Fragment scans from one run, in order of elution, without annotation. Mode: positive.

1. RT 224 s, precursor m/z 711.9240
top (over 50%) at m/z 89.0588,709.4396,709.9459,711.9218.
high (20 to 50%) at m/z 87.0415,133.0853,144.0789,166.0887,298.1705,701.4355,703.4079,703.9167.
mid (5 to 20%) at m/z 134.0877,700.9304.

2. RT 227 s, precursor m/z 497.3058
top (over 50%) at m/z 89.0596,133.0857,177.1121.
high (20 to 50%) at m/z 80.0536,102.0693,124.0791,144.0754,155.1022,166.0892,188.1028,215.1257.
mid (5 to 20%) at m/z 168.1093,221.1427,265.1616.

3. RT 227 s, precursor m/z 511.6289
top (over 50%) at m/z 89.0583,133.0849,177.1107,215.1282,221.1402.
high (20 to 50%) at m/z 155.0972,210.1189,232.1348,276.1573,479.2809,497.2950.
mid (5 to 20%) at m/z 144.0776,166.0899,188.1042.

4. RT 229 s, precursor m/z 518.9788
top (over 50%) at m/z 89.0584,133.0859,177.1112.
high (20 to 50%) at m/z 87.0431,124.0795,144.0766,155.0970,221.1394,254.1405.
mid (5 to 20%) at m/z 102.0683,131.0647,166.0874,188.1039,516.2715.

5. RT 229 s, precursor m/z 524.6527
top (over 50%) at m/z 89.0584,133.0858,177.1104.
high (20 to 50%) at m/z 124.0807,166.0929,221.1374,265.1669.
mid (5 to 20%) at m/z 80.0540,144.0778,146.0907,188.1082,199.1257,232.1214,254.1459.

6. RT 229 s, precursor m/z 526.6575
top (over 50%) at m/z 89.0589,133.0851,177.1093.
high (20 to 50%) at m/z 188.1003,221.1369.
mid (5 to 20%) at m/z 124.0776,144.0748,146.0940,155.1006,166.0917,199.1255,215.1277,232.1302,353.2181.

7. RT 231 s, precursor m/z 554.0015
top (over 50%) at m/z 89.0593,133.0838.
high (20 to 50%) at m/z 117.0887,144.0773,177.1086,221.1365,232.1305,243.1497,254.1422.
mid (5 to 20%) at m/z 146.0886,199.1248,210.1169,212.1307,542.6558.

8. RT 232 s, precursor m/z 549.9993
top (over 50%) at m/z 89.0593,133.0851,177.1103.
high (20 to 50%) at m/z 87.0452,102.0658,124.0786,134.0870,155.0992,199.1249,221.1380,243.1526.
mid (5 to 20%) at m/z 80.0537,146.0941,168.1076.

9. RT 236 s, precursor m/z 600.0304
top (over 50%) at m/z 89.0577,133.0852,177.1109.
high (20 to 50%) at m/z 87.0419,144.0738,166.0884,221.1441.
mid (5 to 20%) at m/z 155.0987,190.1201,210.1166,232.1230,265.1589,287.1755,293.1735.

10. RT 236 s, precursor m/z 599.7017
top (over 50%) at m/z 89.0605,133.0847.
high (20 to 50%) at m/z 103.0365,155.1000,177.1125,188.1062,199.1228.
mid (5 to 20%) at m/z 80.0536,113.0587,134.0920,166.0920,178.1134,210.1165,221.1338.

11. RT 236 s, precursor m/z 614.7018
top (over 50%) at m/z 89.0584,133.0844.
high (20 to 50%) at m/z 80.0542,87.0431,155.0975,177.1108,221.1371,265.1656.
mid (5 to 20%) at m/z 111.0730,166.0956,199.1224,328.1672,607.3730,612.7000.

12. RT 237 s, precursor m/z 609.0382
top (over 50%) at m/z 89.0593,177.1132,221.1393.
high (20 to 50%) at m/z 87.0417,124.0810,133.0846,155.0985,243.1530.
mid (5 to 20%) at m/z 102.0671,146.0926,159.0997,164.1023,190.1161,272.1645.

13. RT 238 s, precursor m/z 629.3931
top (over 50%) at m/z 133.0858.
high (20 to 50%) at m/z 89.0594,155.0971,188.1017,232.1323.
mid (5 to 20%) at m/z 134.0882,161.1186,177.1075,215.1328,221.1399,243.1101,331.7684,375.2193,393.3502.

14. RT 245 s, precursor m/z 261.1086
top (over 50%) at m/z 261.1066.
high (20 to 50%) at m/z 214.2105.
mid (5 to 20%) at m/z 88.0748,123.1145,161.9305,163.1489,183.1312,191.1027.

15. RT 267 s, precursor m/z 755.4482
top (over 50%) at m/z 755.4426.
mid (5 to 20%) at m/z 102.0631,113.0893,159.1176,193.0520,225.1415,369.2006,407.2412,429.1406,518.3043,534.9449,662.5552,672.8395,724.2328.

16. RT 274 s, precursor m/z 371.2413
top (over 50%) at m/z 371.2395.
mid (5 to 20%) at m/z 144.9585,163.0744,169.0748,199.1472,221.0984,237.1448,247.9235,249.1246,288.9859,297.9936,310.0418,311.2227,329.1955.

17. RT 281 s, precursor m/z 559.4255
top (over 50%) at m/z 175.1311,541.3853,556.2717,559.4293.
high (20 to 50%) at m/z 117.0963,133.0864,140.1036,153.0872,213.1129,233.1776,238.1243,395.1363,407.2868,437.7786.

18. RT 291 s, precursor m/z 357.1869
top (over 50%) at m/z 357.1879.
mid (5 to 20%) at m/z 89.0532,128.0687,172.0885,193.1173,237.0595,329.9167,339.2631,355.2435.
low (up to 5%) at m/z 155.0990,242.8682,287.8969,305.9955,355.1338.

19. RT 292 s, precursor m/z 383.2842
top (over 50%) at m/z 171.1374.
mid (5 to 20%) at m/z 172.1391,365.2551.

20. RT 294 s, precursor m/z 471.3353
top (over 50%) at m/z 171.1376.
mid (5 to 20%) at m/z 172.1419,453.3051.
low (up to 5%) at m/z 89.0591,454.3071,471.3381.

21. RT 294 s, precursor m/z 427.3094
top (over 50%) at m/z 171.1372.
mid (5 to 20%) at m/z 172.1398,409.2792.

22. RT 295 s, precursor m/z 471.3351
top (over 50%) at m/z 171.1374.
mid (5 to 20%) at m/z 172.1405,453.3044,454.3118.
low (up to 5%) at m/z 177.1118,471.3351.

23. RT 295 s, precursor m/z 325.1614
top (over 50%) at m/z 325.1641.
high (20 to 50%) at m/z 265.1408.
mid (5 to 20%) at m/z 81.0658,98.9822,186.0273,259.9124,266.1558,283.1304,323.1440,323.1808.
low (up to 5%) at m/z 83.0210,172.9433,272.1965,323.0207.

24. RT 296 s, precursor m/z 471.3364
top (over 50%) at m/z 171.1373.
mid (5 to 20%) at m/z 172.1414,453.3064.
low (up to 5%) at m/z 89.0587,133.0842,454.3049.

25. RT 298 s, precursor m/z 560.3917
top (over 50%) at m/z 171.1375.
high (20 to 50%) at m/z 558.3845.
mid (5 to 20%) at m/z 172.1408,541.3586.
low (up to 5%) at m/z 89.0587,133.0856,542.3582.

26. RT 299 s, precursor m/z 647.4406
top (over 50%) at m/z 171.1375.
mid (5 to 20%) at m/z 89.0591,133.0852,172.1402,629.4113,647.4413.

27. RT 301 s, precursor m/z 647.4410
top (over 50%) at m/z 171.1376.
high (20 to 50%) at m/z 647.4404.
mid (5 to 20%) at m/z 89.0590,133.0875,172.1385,629.4146.

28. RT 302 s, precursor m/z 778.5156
top (over 50%) at m/z 171.1376,778.5210.
mid (5 to 20%) at m/z 89.0604,133.0852,172.1412,177.1138.

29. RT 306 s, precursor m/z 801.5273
top (over 50%) at m/z 411.2510.
high (20 to 50%) at m/z 412.2530.
mid (5 to 20%) at m/z 413.2629,799.5166.
low (up to 5%) at m/z 801.5361.

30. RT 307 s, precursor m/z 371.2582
top (over 50%) at m/z 325.2528,371.2603.
high (20 to 50%) at m/z 147.1168,326.2549.
mid (5 to 20%) at m/z 145.1008,148.1188,157.1015,161.1320,197.1352,199.1472,211.1463,307.2378,335.2329,353.2469.

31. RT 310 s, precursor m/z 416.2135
top (over 50%) at m/z 119.0845.
mid (5 to 20%) at m/z 120.0870,135.0819.
low (up to 5%) at m/z 93.0670,129.0511,281.1383,416.2127.

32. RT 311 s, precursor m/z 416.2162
top (over 50%) at m/z 119.0853.
high (20 to 50%) at m/z 135.0796.
mid (5 to 20%) at m/z 120.0887,129.0559,416.2128.
low (up to 5%) at m/z 94.0853,136.0801,147.0666,157.1059,221.1478,407.1717.

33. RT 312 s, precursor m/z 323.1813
top (over 50%) at m/z 323.1849.
mid (5 to 20%) at m/z 123.1188,155.0272,172.1298,200.1738,223.1546,245.2271,257.2253,263.1592,265.1413,277.1397,294.1449,295.0902.
low (up to 5%) at m/z 204.1267.

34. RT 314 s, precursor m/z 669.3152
top (over 50%) at m/z 357.1469.
mid (5 to 20%) at m/z 320.2596,321.1397,335.2192,343.1238,358.1537,359.1447,377.1782,489.3525,573.3599,626.7534,655.7640,667.3168,669.3195.

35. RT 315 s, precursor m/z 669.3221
top (over 50%) at m/z 357.1474.
high (20 to 50%) at m/z 358.1502.
mid (5 to 20%) at m/z 175.0904,188.1177,276.1589,350.1884,375.1628,489.3387,519.7156,558.3220,569.3414,571.3513,608.2740,609.2873.

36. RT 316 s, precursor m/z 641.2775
top (over 50%) at m/z 639.3000,641.2834.
high (20 to 50%) at m/z 199.1480,581.2579.
mid (5 to 20%) at m/z 129.0683,133.0978,257.1885,259.1703,314.2810,339.1962,402.1889,521.2415,579.2779,582.2667.

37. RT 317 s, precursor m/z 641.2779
top (over 50%) at m/z 639.2947,641.2751.
high (20 to 50%) at m/z 579.2739.
mid (5 to 20%) at m/z 145.0996,157.0972,199.1515,200.1500,305.1528,339.2490,519.2566,521.2594,580.2817,581.2460,638.3155.

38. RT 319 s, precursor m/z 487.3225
top (over 50%) at m/z 487.3256.
mid (5 to 20%) at m/z 123.0755,159.0268,201.1653,204.1508,240.9829,265.1853,277.2123,291.1980,367.2131,421.1305,426.1381,443.1683,485.2991.

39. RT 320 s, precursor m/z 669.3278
top (over 50%) at m/z 357.1487.
high (20 to 50%) at m/z 358.1488.
mid (5 to 20%) at m/z 87.0347,124.0786,191.0590,335.1618,359.1455,375.1596,494.0149,666.4176.
low (up to 5%) at m/z 80.0531,177.1175,221.1317,323.2612.

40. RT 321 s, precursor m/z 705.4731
top (over 50%) at m/z 357.2756.
mid (5 to 20%) at m/z 80.0568,99.1182,143.0835,171.1391,195.1414,215.1753,277.0075,339.2670,357.1460,358.2859,371.1612,405.1855,644.0097.

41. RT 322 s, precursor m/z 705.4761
top (over 50%) at m/z 357.2795.
high (20 to 50%) at m/z 358.2832.
mid (5 to 20%) at m/z 135.1198,215.1756,275.2022,339.2679,357.2154,373.2715,375.2907.
low (up to 5%) at m/z 195.1376,229.1615,243.2122,357.1462,371.1624.

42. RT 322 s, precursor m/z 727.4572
top (over 50%) at m/z 415.2826.
high (20 to 50%) at m/z 416.2875,433.2968.
mid (5 to 20%) at m/z 413.2718,417.2861,725.3455.
low (up to 5%) at m/z 259.0163,281.1956,323.2649,358.3026,371.1557,414.2636,434.3002,724.3215.

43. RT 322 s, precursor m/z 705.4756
top (over 50%) at m/z 357.2787.
high (20 to 50%) at m/z 355.2618,358.2832,373.2725.
mid (5 to 20%) at m/z 149.1313,161.1306,229.1920,337.2509,339.2670,356.2684,374.2730,375.2891.
low (up to 5%) at m/z 215.1831,261.1819.

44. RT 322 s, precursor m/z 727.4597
top (over 50%) at m/z 415.2820.
high (20 to 50%) at m/z 413.2643,416.2858.
mid (5 to 20%) at m/z 133.0912,357.2778,414.2713,433.2909,434.2930,665.3157,667.3031,724.3235,725.3387.
low (up to 5%) at m/z 667.2678,723.4147.

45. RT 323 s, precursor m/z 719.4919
top (over 50%) at m/z 357.2780.
high (20 to 50%) at m/z 355.2598,358.2822,373.2741.
mid (5 to 20%) at m/z 159.1111,161.1311,171.1384,337.2602,340.2722,356.2710,371.1604,375.2923,410.3210,716.4694.

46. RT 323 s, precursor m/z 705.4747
top (over 50%) at m/z 355.2629,357.2780,373.2743.
high (20 to 50%) at m/z 337.2518,356.2653,358.2805,374.2787.
mid (5 to 20%) at m/z 125.0940,211.1484,319.2377,338.2625,357.1484,371.1607,375.2873.

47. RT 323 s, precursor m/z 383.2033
top (over 50%) at m/z 383.2017.
mid (5 to 20%) at m/z 95.0885,97.1024,107.0841,125.0970,145.0397,147.1122,203.1423,205.1546,264.1944,267.1221,323.1961,330.2475,358.1801.

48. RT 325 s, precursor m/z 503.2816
top (over 50%) at m/z 503.2838.
mid (5 to 20%) at m/z 153.0900,200.1165,233.1262,435.1587,440.1571,458.1704,500.2518.
low (up to 5%) at m/z 105.0480,146.1123,216.1489,315.9977,439.1832,440.0989.

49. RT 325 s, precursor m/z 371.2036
top (over 50%) at m/z 371.2032.
mid (5 to 20%) at m/z 337.2534,355.2679.
low (up to 5%) at m/z 121.1014,159.1103,169.0916,177.1666,193.1217,209.1429,213.1606,227.1116,231.1706,319.2295,346.2149.

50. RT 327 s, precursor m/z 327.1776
top (over 50%) at m/z 327.1742.
high (20 to 50%) at m/z 91.0568,185.0237.
mid (5 to 20%) at m/z 107.0489,136.0246,149.1389,152.0964,159.0133,171.0175,187.1566,190.9664,268.1966,309.1839,325.2561.

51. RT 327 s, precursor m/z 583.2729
top (over 50%) at m/z 583.2715.
high (20 to 50%) at m/z 101.0609,171.1365,201.1639,463.2291,523.2593,581.2914.
mid (5 to 20%) at m/z 95.0826,202.1710,303.1336,461.2533,521.2766,524.2557,581.3472.

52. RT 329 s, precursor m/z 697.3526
top (over 50%) at m/z 371.1603.
high (20 to 50%) at m/z 372.1659.
mid (5 to 20%) at m/z 97.1060,253.1303,254.1206,277.9834,335.1769,357.1456,373.1161,373.1676,375.1574,566.1062,694.4116,695.4414.

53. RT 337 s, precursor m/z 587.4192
top (over 50%) at m/z 199.1686.
mid (5 to 20%) at m/z 89.0587,133.0873,200.1715,569.3892,587.4201.
low (up to 5%) at m/z 570.3936.

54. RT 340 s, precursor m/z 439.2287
top (over 50%) at m/z 439.2333.
mid (5 to 20%) at m/z 319.1903,379.2092,423.3326,437.2525.
low (up to 5%) at m/z 121.1058,135.1155,177.1643,199.1660,237.1723,371.1479,377.2259,380.2169,437.2125.

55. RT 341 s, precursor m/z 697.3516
top (over 50%) at m/z 371.1601.
high (20 to 50%) at m/z 372.1701,373.1683,694.4046.
mid (5 to 20%) at m/z 89.0599,146.0947,155.0622,350.1233,391.1863,397.2434,635.1932,637.3155,693.4033,693.4967.

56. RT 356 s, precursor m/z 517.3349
top (over 50%) at m/z 517.3337.
high (20 to 50%) at m/z 515.3796.
mid (5 to 20%) at m/z 261.2227,335.2308,381.2594,387.1968,395.2778,411.1031,452.7864,454.1667,468.3108,470.1725,472.1803,515.3342.

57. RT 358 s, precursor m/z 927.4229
top (over 50%) at m/z 927.4212.
high (20 to 50%) at m/z 747.3642,826.5449,924.4158,925.4396.
mid (5 to 20%) at m/z 131.0844,157.1017,237.1386,498.1619,507.2698,567.3065,748.3552,867.4256,868.4139.

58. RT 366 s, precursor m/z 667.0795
top (over 50%) at m/z 89.0586,667.0792.
high (20 to 50%) at m/z 133.0856,166.0900,247.2064,291.2291,451.2316,665.4213.
mid (5 to 20%) at m/z 146.0919,168.1039,199.1289,210.1170,221.1355,309.1858.

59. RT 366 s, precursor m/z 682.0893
top (over 50%) at m/z 89.0579,133.0858,177.1131,682.0863.
high (20 to 50%) at m/z 87.0421,124.0795,221.1360,247.2030,265.1609,407.1985,674.7629,676.4086,680.0988,680.4260.

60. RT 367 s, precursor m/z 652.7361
top (over 50%) at m/z 89.0581,133.0854,177.1133,652.7349.
high (20 to 50%) at m/z 80.0550,117.0903,188.1033,210.1178,247.2054,291.2299,451.2262,495.2583,650.7391,651.0835.

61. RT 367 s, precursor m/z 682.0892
top (over 50%) at m/z 89.0585,133.0852,177.1124,680.1054,680.4349,682.0838.
high (20 to 50%) at m/z 221.1323,247.2062,291.2310,407.2057,495.2548.
mid (5 to 20%) at m/z 85.0994,121.0657,210.1161.

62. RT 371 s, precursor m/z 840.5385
top (over 50%) at m/z 840.5389.
mid (5 to 20%) at m/z 837.5042,838.0039.
low (up to 5%) at m/z 89.0578,133.0850,177.1102,227.1997,228.2059,639.3554,836.5862,838.5068,839.0071.

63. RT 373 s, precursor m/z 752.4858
top (over 50%) at m/z 752.4865.
mid (5 to 20%) at m/z 749.4525.
low (up to 5%) at m/z 89.0590,133.0847,227.2000,228.2034,551.3035,749.9517,750.4568.

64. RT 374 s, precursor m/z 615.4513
top (over 50%) at m/z 227.2004.
mid (5 to 20%) at m/z 89.0592,133.0854,228.2039,597.4212,598.4240,615.4511.
low (up to 5%) at m/z 177.1111.

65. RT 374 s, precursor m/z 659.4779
top (over 50%) at m/z 227.2003.
mid (5 to 20%) at m/z 89.0593,133.0852,228.2034,641.4470,659.4772.
low (up to 5%) at m/z 642.4507.

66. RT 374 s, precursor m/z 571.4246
top (over 50%) at m/z 227.2002.
mid (5 to 20%) at m/z 89.0588,133.0855,228.2034,553.3953,571.4255.
low (up to 5%) at m/z 554.3978.

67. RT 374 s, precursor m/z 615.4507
top (over 50%) at m/z 227.2002.
mid (5 to 20%) at m/z 133.0848,228.2040,597.4216,598.4247,615.4514.
low (up to 5%) at m/z 89.0588.

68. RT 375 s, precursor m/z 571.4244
top (over 50%) at m/z 227.2003.
mid (5 to 20%) at m/z 228.2038,553.3939,554.3990,571.4244.
low (up to 5%) at m/z 89.0594,133.0853.

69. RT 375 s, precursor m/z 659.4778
top (over 50%) at m/z 227.2004.
mid (5 to 20%) at m/z 89.0590,133.0852,228.2038,641.4474,659.4775.
low (up to 5%) at m/z 177.1122,642.4523.

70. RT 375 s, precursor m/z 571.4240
top (over 50%) at m/z 227.2002.
mid (5 to 20%) at m/z 228.2037,553.3950,554.3988,571.4246.
low (up to 5%) at m/z 89.0588,133.0855.

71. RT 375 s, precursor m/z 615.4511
top (over 50%) at m/z 227.2002.
mid (5 to 20%) at m/z 89.0594,133.0858,228.2035,597.4210,615.4504.
low (up to 5%) at m/z 598.4234.

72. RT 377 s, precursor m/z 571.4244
top (over 50%) at m/z 227.2000.
mid (5 to 20%) at m/z 228.2031,553.3942,571.4229.
low (up to 5%) at m/z 89.0592,133.0847,554.3969.

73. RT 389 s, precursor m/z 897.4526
top (over 50%) at m/z 897.4504.
high (20 to 50%) at m/z 895.4715.
mid (5 to 20%) at m/z 171.1122,537.3148,597.3437,657.3579,717.3828,775.4200,835.4461,837.4444,838.4166,893.4699,893.5845,895.5775.

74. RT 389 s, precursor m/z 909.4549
top (over 50%) at m/z 909.4514.
mid (5 to 20%) at m/z 145.0990,163.1523,171.1154,334.2299,541.8163,549.2990,610.3566,626.3893,723.7454,729.3872,826.7889,849.4223,906.0760.

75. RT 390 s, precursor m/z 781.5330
top (over 50%) at m/z 781.5316.
mid (5 to 20%) at m/z 87.0404,113.0605,133.0836,175.0752,199.0962,202.1712,285.9460,660.4726,662.1521,745.4148,777.4663,778.5089,779.4372.

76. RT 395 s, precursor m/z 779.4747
top (over 50%) at m/z 779.4768.
mid (5 to 20%) at m/z 227.2036,228.2027,775.4761,775.5256,776.4844,777.4583,777.5115.
low (up to 5%) at m/z 133.0789,183.1172,494.2848,721.3744,723.3879,776.5340.

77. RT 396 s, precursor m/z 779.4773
top (over 50%) at m/z 779.4763.
mid (5 to 20%) at m/z 228.2014,663.3765,723.3970,775.5239,776.5118,777.5215.
low (up to 5%) at m/z 124.0740,291.2293,325.2719,373.1257,693.4288,765.5348,775.4659.

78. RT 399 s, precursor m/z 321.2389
top (over 50%) at m/z 321.2419.
mid (5 to 20%) at m/z 89.0592,113.1339,115.0364,133.0998,152.0987,190.0293,205.1828,211.8704,250.1712,279.0842.

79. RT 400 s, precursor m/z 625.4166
top (over 50%) at m/z 622.0288.
high (20 to 50%) at m/z 623.0309.
mid (5 to 20%) at m/z 227.1999,540.0056.
low (up to 5%) at m/z 228.2043,245.9384,247.9329,287.9437,331.9518,393.9704,413.9783,455.9860,477.9870,558.0132.

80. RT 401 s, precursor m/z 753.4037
top (over 50%) at m/z 753.4028.
high (20 to 50%) at m/z 750.4737,751.4893.
mid (5 to 20%) at m/z 177.1104,513.3151,573.3500,574.3393,615.3636,633.3572,691.4056,693.3793,694.3848,749.4692,751.4139.

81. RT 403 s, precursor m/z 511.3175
top (over 50%) at m/z 227.1995,255.2315,511.3192.
mid (5 to 20%) at m/z 89.0575,133.0849,177.1149,228.2015,256.2351,508.8438,509.3063.
low (up to 5%) at m/z 85.1014,102.0688,221.1227,509.3479.

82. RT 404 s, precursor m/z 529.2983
top (over 50%) at m/z 529.2994.
high (20 to 50%) at m/z 255.2315.
mid (5 to 20%) at m/z 256.2364,457.2768,458.2816.
low (up to 5%) at m/z 89.0589,117.0925,177.1129,275.1110,327.2007,525.8596,526.3270,526.3748,527.3328.

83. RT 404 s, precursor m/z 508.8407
top (over 50%) at m/z 227.1996.
high (20 to 50%) at m/z 255.2310.
mid (5 to 20%) at m/z 228.2042,256.2340,315.2191,506.3160,507.2906.
low (up to 5%) at m/z 89.0568,177.1139,337.2294,465.3463,467.7323,500.3192,500.8236.

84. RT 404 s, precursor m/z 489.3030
top (over 50%) at m/z 255.2313,489.3024.
high (20 to 50%) at m/z 89.0588,227.1987,487.3597.
mid (5 to 20%) at m/z 109.0980,115.0557,133.0821,177.1650,233.2263,256.2442,293.2544,433.2973,486.2688.

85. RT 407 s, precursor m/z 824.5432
top (over 50%) at m/z 824.5442.
low (up to 5%) at m/z 255.2317,256.2361,595.3301,820.5885.

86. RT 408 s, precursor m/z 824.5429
top (over 50%) at m/z 824.5447.
low (up to 5%) at m/z 255.2316,256.2352,595.3303,820.5958.

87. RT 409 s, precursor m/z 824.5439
top (over 50%) at m/z 824.5430.
low (up to 5%) at m/z 255.2296,256.2349,257.2366,595.3287,820.5832,821.5913.

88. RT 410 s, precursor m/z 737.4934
top (over 50%) at m/z 735.4876.
mid (5 to 20%) at m/z 737.4941.

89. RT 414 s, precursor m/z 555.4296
top (over 50%) at m/z 255.2312.
mid (5 to 20%) at m/z 256.2357,537.3985,555.4276.
low (up to 5%) at m/z 538.4025.

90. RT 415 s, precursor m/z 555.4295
top (over 50%) at m/z 255.2310.
high (20 to 50%) at m/z 537.4006.
mid (5 to 20%) at m/z 256.2353,538.4038,555.4305.

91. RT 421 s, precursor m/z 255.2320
top (over 50%) at m/z 255.2285.
high (20 to 50%) at m/z 86.0594.
mid (5 to 20%) at m/z 85.1005,93.0708,144.1382,167.8526,175.1421.

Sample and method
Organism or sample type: Homo sapiens
Mass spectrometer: maXis
Study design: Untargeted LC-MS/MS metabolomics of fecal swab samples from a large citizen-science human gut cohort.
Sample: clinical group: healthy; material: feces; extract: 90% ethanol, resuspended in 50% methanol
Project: AmericanGut3K dataset
Tags: Fecal
